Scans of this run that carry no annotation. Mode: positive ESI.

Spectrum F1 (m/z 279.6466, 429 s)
[86.0995,23]
[87.8684,8]
[95.0861,13]
[104.1046,8]
[112.9954,9]
[124.9997,41]
[135.0055,8]
[136.9302,37]
[143.0039,8]
[154.9405,8]
[158.0370,9]
[162.9441,12]
[172.9548,15]
[181.0222,11]
[184.0727,81]
[217.1998,9]
[225.1105,11]
[228.9819,11]
[240.0984,100]
[241.1074,18]
[246.9361,8]
[256.0655,8]

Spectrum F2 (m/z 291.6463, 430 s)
[86.0980,24]
[104.1061,24]
[112.9931,11]
[118.9214,9]
[124.9999,29]
[131.0045,10]
[136.9303,17]
[154.9423,15]
[162.9465,16]
[166.0540,8]
[172.9512,10]
[180.9559,14]
[181.0246,14]
[182.0310,7]
[184.0712,75]
[192.9557,6]
[198.9699,7]
[216.9795,9]
[228.9771,6]
[240.0996,100]
[241.1037,17]
[283.1470,14]

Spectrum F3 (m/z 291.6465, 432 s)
[86.0941,21]
[98.9865,13]
[104.0893,9]
[104.1074,44]
[124.9976,36]
[136.9324,10]
[141.0217,10]
[162.9458,12]
[166.0712,20]
[179.0378,10]
[180.9572,34]
[181.0203,14]
[184.0715,100]
[190.9576,10]
[196.0757,9]
[198.9688,21]
[210.9653,11]
[214.9564,10]
[228.9715,11]
[240.0978,82]
[247.1227,9]
[283.1434,39]

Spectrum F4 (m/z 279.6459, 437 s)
[104.1065,66]
[112.9899,35]
[118.9210,32]
[124.9982,28]
[131.0025,15]
[136.9283,16]
[149.0088,10]
[154.9416,19]
[158.0438,9]
[159.0456,11]
[162.9441,18]
[167.0407,20]
[180.9536,10]
[184.0717,100]
[192.9530,25]
[198.9692,26]
[210.9682,14]
[228.9769,23]
[240.0964,32]
[243.1293,13]
[258.0411,10]
[271.1504,29]

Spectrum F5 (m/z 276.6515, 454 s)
[83.0873,53]
[85.1021,67]
[104.1019,55]
[112.9898,35]
[125.0001,45]
[149.0119,25]
[162.9461,73]
[166.0655,28]
[172.9442,39]
[184.0745,100]
[192.9473,31]
[199.9381,29]
[209.0838,25]
[216.9824,27]
[224.0531,24]
[237.9887,29]
[239.2349,54]
[255.9983,79]
[256.0218,51]
[268.1497,26]
[272.9880,35]
[274.0117,60]

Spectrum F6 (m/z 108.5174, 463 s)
[87.0038,100]
[89.0017,57]
[96.0100,20]
[99.9529,43]

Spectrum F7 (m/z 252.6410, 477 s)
[118.9190,50]
[119.0765,12]
[136.9315,95]
[146.0254,11]
[154.9405,100]
[158.9334,11]
[172.9528,92]
[174.9455,19]
[175.9526,11]
[180.9537,11]
[190.9624,41]
[192.9532,21]
[193.1044,12]
[193.9632,27]
[201.8680,14]
[210.9745,22]
[212.9877,19]
[215.1098,11]
[229.9873,11]
[236.1766,12]
[243.8863,15]
[246.9902,21]

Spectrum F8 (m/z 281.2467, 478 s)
[81.0678,57]
[93.0706,37]
[97.0653,44]
[97.1028,100]
[124.9887,38]
[132.9951,42]
[133.0991,38]
[135.1189,42]
[136.9322,51]
[162.9013,35]
[164.9622,41]
[165.0030,45]
[169.0081,53]
[184.0829,38]
[185.1622,54]
[213.0850,37]
[213.9435,42]
[248.9445,42]
[251.9693,43]
[263.2316,54]
[271.1243,93]
[281.2432,76]

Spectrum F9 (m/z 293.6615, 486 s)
[77.0412,35]
[81.0703,44]
[83.0825,34]
[88.0368,34]
[95.0485,34]
[95.0842,35]
[104.1105,37]
[151.1100,46]
[154.9393,67]
[161.0941,45]
[162.1410,39]
[167.0475,35]
[184.0730,100]
[239.2408,46]
[240.0943,67]
[251.1611,38]
[262.1245,44]
[274.1321,40]
[274.1791,43]
[277.2122,94]
[278.2223,48]
[281.1776,34]

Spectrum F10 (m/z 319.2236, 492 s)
[81.0662,5]
[83.0469,8]
[109.1024,7]
[121.0893,6]
[134.9677,6]
[151.1122,6]
[191.0191,6]
[205.1592,7]
[209.1093,5]
[225.0575,4]
[246.0227,4]
[249.0328,6]
[256.0219,5]
[261.0985,5]
[264.0818,8]
[271.1926,5]
[284.1291,5]
[295.2042,7]
[313.0224,5]
[317.1618,6]
[317.2359,5]
[319.2222,100]

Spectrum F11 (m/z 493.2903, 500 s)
[93.0688,6]
[104.1072,5]
[119.0855,5]
[124.9996,6]
[155.0089,15]
[176.9920,24]
[184.0723,27]
[195.0003,20]
[251.0344,8]
[319.3246,6]
[339.2517,5]
[339.2874,67]
[340.2889,9]
[341.2941,6]
[401.2460,5]
[419.2460,5]
[473.5203,5]
[475.2745,20]
[490.3258,15]
[491.2717,100]
[491.3255,24]
[493.2896,33]

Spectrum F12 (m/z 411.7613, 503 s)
[85.0299,19]
[110.0964,5]
[118.9200,11]
[131.0520,5]
[136.9311,43]
[154.9416,33]
[161.9562,5]
[172.9534,16]
[190.9615,5]
[192.9553,22]
[199.9666,5]
[210.9695,23]
[211.2028,5]
[228.9787,25]
[239.2369,5]
[246.9913,6]
[285.2390,5]
[313.2674,12]
[359.2400,11]
[393.2288,5]
[409.2470,5]
[411.7628,100]

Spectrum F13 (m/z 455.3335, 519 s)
[84.0447,2]
[114.0634,3]
[118.9193,3]
[123.1164,3]
[145.0146,2]
[154.1262,3]
[191.1835,3]
[237.2083,3]
[241.0298,3]
[268.2691,3]
[281.1273,3]
[294.3181,3]
[303.6770,3]
[312.2639,2]
[313.9621,3]
[328.1675,5]
[349.2393,3]
[396.3564,2]
[452.3659,3]
[453.2689,5]
[453.7744,3]
[455.3342,100]

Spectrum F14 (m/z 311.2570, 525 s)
[95.0873,4]
[97.1078,14]
[98.1091,7]
[113.0954,4]
[119.0492,4]
[121.0930,5]
[135.0979,5]
[148.9662,6]
[184.0708,6]
[185.0963,7]
[195.0649,4]
[205.0367,4]
[257.0815,4]
[270.8867,7]
[277.8720,4]
[292.2364,4]
[296.7788,6]
[304.6686,4]
[309.2045,8]
[309.2891,11]
[309.3387,4]
[311.2589,100]

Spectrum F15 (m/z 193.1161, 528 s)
[97.1020,26]
[109.0992,16]
[111.0829,16]
[116.9827,11]
[135.0438,31]
[137.9617,28]
[149.0092,25]
[150.9709,12]
[164.9803,10]
[167.0193,13]
[167.9811,14]
[177.1139,9]
[184.9969,10]
[193.1170,100]

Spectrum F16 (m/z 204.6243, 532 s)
[95.0847,4]
[111.1172,4]
[121.0992,4]
[131.0015,36]
[137.1337,3]
[149.0107,20]
[150.0145,4]
[167.0218,21]
[184.1109,11]
[193.1172,100]
[194.1233,4]
[202.1214,19]

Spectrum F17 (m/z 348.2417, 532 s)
[93.0686,2]
[95.0871,3]
[112.0276,5]
[121.0999,3]
[131.0032,11]
[149.0095,4]
[211.1238,2]
[223.0460,4]
[230.1314,5]
[237.1992,2]
[237.2247,3]
[293.1757,7]
[294.1758,2]
[311.1581,3]
[311.1905,36]
[311.2572,3]
[312.1924,7]
[329.1970,15]
[329.2779,3]
[330.1989,4]
[346.2698,3]
[348.2421,100]

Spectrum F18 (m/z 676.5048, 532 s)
[311.1898,5]
[348.2413,19]
[348.7458,8]
[351.2502,100]
[352.2534,14]
[512.3732,9]
[512.8741,7]

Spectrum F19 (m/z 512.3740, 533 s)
[104.1068,7]
[184.0719,6]
[223.0483,3]
[230.1382,4]
[311.1867,6]
[329.1983,4]
[338.3035,4]
[348.2419,100]
[348.7428,34]
[349.2509,10]
[466.3282,6]
[471.2902,6]
[509.3912,3]
[510.3181,5]
[510.3881,34]
[512.3690,17]

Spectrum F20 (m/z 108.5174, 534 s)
[78.0009,62]
[87.0042,43]
[96.0106,100]
[98.0143,45]

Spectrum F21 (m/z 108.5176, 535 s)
[82.9995,53]
[87.0057,69]
[88.0037,48]
[96.0105,100]
[98.0095,37]

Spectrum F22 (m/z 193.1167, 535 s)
[128.0227,33]
[131.0071,60]
[135.0443,100]
[153.0721,43]
[168.9479,43]
[193.1180,40]

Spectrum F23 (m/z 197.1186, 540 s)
[79.0496,8]
[81.0700,26]
[85.1040,6]
[93.0688,7]
[95.0872,19]
[98.9765,7]
[109.1030,14]
[112.9902,7]
[118.9992,10]
[130.9997,48]
[131.0888,7]
[132.0008,6]
[138.0868,5]
[142.9677,5]
[148.9865,9]
[149.0113,100]
[151.1437,5]
[154.9666,6]
[167.0207,44]
[185.0276,4]
[193.9644,5]
[197.1184,45]

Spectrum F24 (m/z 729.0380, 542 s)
[131.0002,5]
[149.0115,4]
[197.1187,4]
[206.1239,5]
[243.1421,10]
[319.1931,5]
[337.2042,14]
[338.2072,3]
[374.2574,99]
[374.7593,48]
[375.2616,13]
[376.2535,3]
[377.2653,100]
[378.2692,19]
[551.3972,53]
[551.8996,36]
[552.4017,16]
[552.9000,5]

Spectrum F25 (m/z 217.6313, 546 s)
[79.0544,3]
[82.9851,8]
[117.0668,6]
[121.0996,4]
[123.1150,6]
[130.9995,40]
[132.9561,3]
[147.0466,4]
[147.1143,4]
[149.0119,44]
[150.0296,4]
[167.0216,30]
[169.0422,5]
[187.1463,4]
[195.0300,4]
[196.1232,4]
[197.1183,64]
[197.8312,4]
[202.1926,4]
[206.0948,4]
[206.1237,100]
[215.1280,7]

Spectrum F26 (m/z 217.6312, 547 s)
[81.0689,9]
[83.0863,5]
[93.0660,4]
[100.9918,9]
[111.0820,4]
[131.0022,38]
[133.0997,9]
[134.0511,4]
[137.1303,6]
[149.0114,37]
[149.1294,4]
[150.0192,4]
[163.0020,5]
[164.1483,4]
[164.9803,4]
[167.0214,29]
[177.1645,4]
[197.1199,100]
[198.1247,3]
[206.1221,78]
[208.1398,3]
[215.1287,5]

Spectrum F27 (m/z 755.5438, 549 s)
[374.2594,3]
[377.2659,25]
[378.2663,12]
[386.2565,15]
[387.2594,3]
[398.2629,11]
[398.7582,4]
[401.2655,100]
[402.2699,23]
[575.3942,5]
[575.9018,4]
[734.5129,5]

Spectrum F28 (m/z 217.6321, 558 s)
[95.0796,4]
[112.9901,3]
[131.0011,26]
[149.0116,19]
[149.1306,5]
[167.0209,7]
[197.1187,20]
[206.1235,100]
[207.1295,3]
[211.1219,3]

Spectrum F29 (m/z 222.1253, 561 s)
[78.0491,7]
[80.0558,6]
[83.0770,8]
[86.9584,10]
[91.0569,8]
[105.0680,15]
[107.0865,7]
[117.0681,10]
[123.1183,9]
[123.9934,9]
[130.9997,20]
[133.0970,7]
[135.0019,12]
[142.9644,8]
[149.0189,13]
[160.0819,14]
[163.9588,8]
[167.0224,12]
[194.1170,8]
[200.1239,7]
[200.9807,7]
[222.1284,100]

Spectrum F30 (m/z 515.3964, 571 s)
[112.0281,17]
[131.0015,6]
[132.0970,3]
[142.0251,15]
[223.0533,9]
[231.1415,18]
[299.1904,3]
[331.2129,8]
[341.3076,8]
[350.1821,4]
[350.2577,100]
[350.7584,37]
[351.2603,5]
[351.7605,7]
[387.2545,3]
[389.3107,3]
[495.3366,6]
[496.3397,3]
[512.3881,6]
[512.4775,4]
[513.3543,37]
[515.3903,16]

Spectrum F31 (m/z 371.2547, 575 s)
[87.1026,3]
[112.0284,6]
[131.0015,6]
[223.0467,8]
[231.1474,9]
[295.1928,6]
[311.2903,4]
[313.2058,17]
[331.2130,15]
[350.2560,100]
[350.7582,44]
[351.2584,7]
[359.2620,10]
[369.2418,3]
[371.2555,46]

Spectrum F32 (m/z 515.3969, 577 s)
[112.0281,4]
[131.0014,3]
[149.0120,5]
[223.0479,8]
[231.1426,17]
[313.2040,8]
[331.2155,16]
[350.2569,100]
[350.7602,40]
[351.2613,7]
[387.2420,9]
[515.3970,24]

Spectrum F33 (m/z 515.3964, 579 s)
[112.0287,3]
[131.0013,8]
[149.0125,5]
[223.0455,7]
[231.1415,14]
[240.1472,4]
[295.1952,4]
[313.2049,12]
[331.2148,15]
[350.2570,100]
[350.7581,39]
[351.2614,9]
[370.7723,3]
[387.2411,12]
[405.2529,3]
[473.3005,4]
[515.3976,22]

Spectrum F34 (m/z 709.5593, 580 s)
[353.2656,100]
[354.2688,22]
[363.2665,5]
[363.7664,3]
[379.2817,89]
[380.2844,20]

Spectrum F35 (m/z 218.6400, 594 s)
[82.0722,4]
[83.0850,9]
[95.0821,4]
[96.0896,4]
[98.9747,4]
[107.0837,4]
[109.0999,6]
[110.1031,5]
[121.0985,5]
[130.9993,25]
[137.1186,3]
[149.0114,36]
[151.0059,3]
[165.1531,3]
[167.0222,17]
[170.0897,3]
[198.1282,10]
[207.1311,100]
[208.1330,3]
[216.1382,7]
[217.1065,10]

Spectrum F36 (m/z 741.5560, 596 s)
[259.0456,9]
[265.2516,20]
[339.2856,12]
[355.1945,7]
[357.3013,8]
[379.2810,53]
[380.2835,100]
[381.2862,70]
[382.2911,27]
[384.2649,9]
[385.2618,56]
[385.7614,32]
[386.2585,34]
[387.1943,12]
[413.2164,33]
[415.2167,14]
[562.4075,9]
[563.4062,43]
[563.9033,33]
[564.4081,40]
[564.9006,9]
[565.4088,11]

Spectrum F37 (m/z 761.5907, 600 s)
[379.2808,51]
[380.2849,13]
[389.2798,3]
[405.2967,100]
[406.3006,22]

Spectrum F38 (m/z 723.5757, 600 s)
[367.2812,23]
[368.2870,6]
[370.2737,5]
[376.2730,4]
[376.7742,3]
[379.2815,100]
[380.2844,18]
[381.2866,4]
[548.4296,4]

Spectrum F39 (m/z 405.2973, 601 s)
[81.0635,5]
[139.9760,4]
[163.1088,4]
[171.1374,11]
[189.0024,6]
[209.0140,5]
[217.1801,6]
[243.0307,5]
[252.0801,5]
[257.1049,5]
[259.0399,6]
[277.2072,5]
[305.2097,5]
[352.1969,5]
[363.2824,6]
[378.2831,6]
[385.7737,5]
[386.2581,15]
[387.7511,4]
[388.2592,5]
[403.2690,6]
[405.2973,100]

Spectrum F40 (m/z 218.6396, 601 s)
[81.0693,6]
[86.9749,7]
[93.0682,6]
[100.9916,12]
[111.1202,8]
[121.0872,5]
[125.0966,7]
[130.9997,17]
[132.0020,6]
[133.0264,4]
[135.9263,5]
[149.0126,19]
[149.1337,5]
[167.0208,25]
[168.0250,6]
[176.9488,5]
[198.1237,8]
[207.1318,100]
[216.1372,27]
[217.1032,26]

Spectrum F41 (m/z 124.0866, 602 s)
[116.9668,3]
[124.0864,100]

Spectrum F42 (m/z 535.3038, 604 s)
[145.0860,8]
[161.1289,5]
[177.0641,5]
[186.9929,5]
[244.1427,5]
[251.0426,6]
[315.2366,5]
[348.3225,6]
[363.1720,11]
[367.3117,5]
[377.2628,5]
[397.3616,18]
[463.3304,8]
[476.2949,6]
[490.3207,11]
[490.3587,7]
[497.2798,21]
[498.2802,8]
[532.3694,25]
[533.2903,7]
[533.3757,32]
[535.3034,100]

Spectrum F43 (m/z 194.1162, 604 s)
[95.0895,8]
[97.9926,11]
[126.0675,9]
[135.0407,21]
[136.0466,14]
[151.0980,8]
[152.1145,7]
[171.0297,8]
[194.1144,100]

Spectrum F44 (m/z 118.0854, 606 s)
[76.9331,6]
[118.0854,100]

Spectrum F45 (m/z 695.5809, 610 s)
[339.2863,100]
[340.2913,20]
[377.2652,9]
[379.2810,97]
[380.2846,23]
[381.2897,3]
[693.5626,12]

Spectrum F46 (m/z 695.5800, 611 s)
[339.2389,3]
[339.2859,100]
[340.2884,15]
[341.2939,4]
[377.2647,11]
[379.2817,76]
[380.2829,17]
[381.2882,4]
[693.5643,12]

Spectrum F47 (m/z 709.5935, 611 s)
[339.2855,100]
[340.2893,21]
[391.1769,4]
[393.2963,44]
[394.3027,6]

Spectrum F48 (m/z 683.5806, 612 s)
[125.0719,10]
[203.0106,10]
[233.1356,16]
[309.1172,10]
[336.2806,17]
[339.2868,100]
[340.2852,11]
[363.1794,20]
[363.2852,12]
[364.1869,24]
[364.2871,28]
[365.1780,39]
[365.2646,21]
[365.7592,8]
[366.7613,12]
[367.1700,15]
[367.2811,39]
[368.2799,13]
[369.2074,24]
[371.2531,10]
[387.2188,10]
[681.5330,11]

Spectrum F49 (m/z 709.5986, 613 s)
[339.2863,100]
[340.2887,14]
[393.2975,47]
[394.3030,8]

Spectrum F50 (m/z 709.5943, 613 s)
[337.2722,10]
[339.2863,100]
[340.2898,22]
[341.2956,3]
[345.2620,4]
[379.2863,3]
[383.3090,3]
[393.2981,68]
[394.3024,16]
[395.3031,3]

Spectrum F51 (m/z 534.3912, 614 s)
[191.1043,4]
[216.0584,5]
[259.1701,4]
[362.3759,34]
[363.3842,15]
[366.3631,8]
[376.7786,7]
[380.3230,5]
[380.3839,18]
[397.3656,37]
[431.1660,5]
[434.2485,5]
[440.3731,4]
[447.2054,5]
[461.2298,7]
[463.2844,8]
[476.2585,5]
[520.3699,11]
[531.3524,14]
[531.3787,11]
[532.3705,6]
[534.3934,100]

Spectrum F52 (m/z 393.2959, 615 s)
[93.0690,14]
[109.1022,16]
[157.0133,12]
[184.0717,13]
[189.0022,18]
[219.0189,15]
[223.1141,14]
[225.0454,13]
[250.1507,17]
[254.1126,20]
[257.0626,13]
[265.2487,24]
[336.0368,16]
[336.2515,14]
[339.2893,13]
[345.3107,13]
[351.1555,14]
[372.2057,18]
[372.7690,12]
[385.3281,13]
[391.2753,14]
[393.2962,100]

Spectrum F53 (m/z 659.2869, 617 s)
[123.0073,4]
[137.1331,3]
[217.1209,4]
[257.9485,3]
[283.9451,3]
[301.2099,51]
[302.2145,7]
[347.2694,3]
[351.2319,7]
[352.3092,3]
[379.2836,12]
[380.2855,7]
[401.2416,6]
[402.2728,6]
[624.2758,5]
[642.2705,6]
[655.4395,4]
[656.4651,5]
[656.5051,6]
[657.4816,10]
[657.5573,11]
[659.2879,100]

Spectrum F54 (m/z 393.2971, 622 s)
[173.0100,5]
[174.9946,7]
[189.0073,7]
[190.0095,4]
[199.0396,4]
[214.1371,4]
[313.1681,4]
[313.3025,8]
[331.1775,16]
[345.1994,5]
[349.1855,9]
[351.2846,32]
[352.2907,13]
[353.3039,5]
[354.2000,4]
[367.2085,8]
[372.2031,6]
[372.2469,4]
[373.2115,5]
[390.2089,8]
[391.2807,5]
[393.2973,100]

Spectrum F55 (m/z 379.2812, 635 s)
[131.0004,3]
[154.9611,3]
[157.0148,4]
[167.0310,3]
[171.0244,4]
[174.9892,5]
[189.0050,7]
[199.0295,3]
[203.0133,7]
[241.0762,4]
[251.1069,2]
[310.0732,2]
[339.1779,11]
[341.1746,4]
[357.1258,2]
[357.1934,26]
[358.1999,3]
[359.1874,4]
[377.1794,3]
[377.2657,60]
[377.3010,22]
[379.2803,100]

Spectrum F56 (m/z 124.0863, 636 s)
[116.9729,4]
[124.0872,100]

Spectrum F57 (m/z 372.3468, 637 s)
[75.1015,12]
[81.0714,13]
[91.0530,21]
[95.0882,12]
[97.0991,12]
[99.1070,13]
[109.0922,16]
[111.1172,15]
[132.0922,15]
[165.1659,25]
[245.2269,13]
[267.0079,14]
[269.0516,18]
[271.0939,15]
[328.2952,14]
[332.1245,26]
[333.1908,15]
[349.1762,17]
[355.0665,25]
[356.2060,15]
[370.3473,27]
[372.3503,100]

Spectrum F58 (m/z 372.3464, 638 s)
[83.0875,19]
[124.0891,31]
[137.0584,17]
[149.0230,19]
[155.0055,22]
[167.1432,23]
[192.1841,24]
[203.1769,15]
[213.1532,18]
[268.9756,17]
[274.2612,16]
[284.9955,17]
[300.2616,17]
[326.1768,37]
[327.1805,19]
[328.3134,35]
[339.2805,18]
[341.3030,28]
[355.0688,22]
[370.1848,20]
[370.3582,32]
[372.3473,100]

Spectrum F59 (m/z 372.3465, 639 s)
[86.0966,65]
[122.1054,67]
[123.1168,51]
[141.1203,53]
[147.1148,100]
[199.9731,65]
[229.0588,53]
[238.1345,60]
[241.1473,56]
[247.2423,60]
[248.7590,70]
[249.1103,58]
[257.2287,67]
[265.2465,65]
[266.9964,60]
[297.0985,51]
[299.0576,56]
[300.0590,65]
[333.2965,51]
[355.1622,53]
[357.0863,81]
[370.3727,70]

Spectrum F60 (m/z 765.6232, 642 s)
[79.0183,4]
[184.0693,10]
[208.0684,7]
[261.1880,4]
[379.2812,36]
[380.2904,10]
[381.2480,7]
[381.2959,100]
[382.2990,15]
[398.2654,4]
[405.3029,9]
[406.3039,4]
[407.3121,75]
[408.3183,27]
[409.3242,4]
[434.2159,4]
[462.2614,4]
[486.0975,4]
[542.3107,4]
[603.8099,4]
[635.2191,4]
[701.4370,5]

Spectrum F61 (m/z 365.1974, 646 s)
[81.0708,8]
[142.9769,6]
[142.9979,9]
[149.0242,7]
[152.9995,5]
[154.9953,7]
[160.9818,5]
[171.0306,8]
[172.9862,5]
[174.9873,21]
[185.0111,7]
[188.9989,7]
[197.0417,7]
[203.0167,9]
[224.0993,5]
[225.0477,5]
[227.0211,10]
[232.1336,7]
[241.0482,6]
[285.2635,6]
[363.2449,7]
[365.1984,100]

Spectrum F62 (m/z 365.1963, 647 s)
[142.9774,13]
[143.0882,13]
[145.0696,14]
[145.0986,20]
[159.1145,41]
[176.9720,20]
[178.9660,14]
[179.1034,14]
[185.0085,15]
[189.0084,13]
[197.0956,14]
[199.0242,15]
[219.2098,19]
[223.1114,19]
[239.0551,19]
[247.2518,14]
[277.8890,15]
[321.2800,16]
[342.7214,16]
[344.2428,17]
[363.3098,13]
[365.1952,100]

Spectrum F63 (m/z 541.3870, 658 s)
[121.0985,3]
[175.0996,3]
[194.1374,4]
[206.1243,5]
[224.1745,5]
[233.2021,4]
[247.1205,3]
[260.1329,5]
[262.1582,11]
[262.1977,4]
[276.1897,4]
[279.2242,4]
[282.2738,4]
[320.2352,4]
[385.3049,4]
[521.1601,3]
[523.3780,5]
[533.3802,3]
[538.2322,4]
[539.2943,6]
[539.3679,48]
[541.3857,100]

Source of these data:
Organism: Mus musculus
MS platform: maXis
Preparation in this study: Extracts of mouse samples analysed by LC-MS on a maXis qTOF; extraction solvent blanks included.
Model: MUP-uPA
Genotype: wild type
Study: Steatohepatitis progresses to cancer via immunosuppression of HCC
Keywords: HCC, NAFLD, NASH
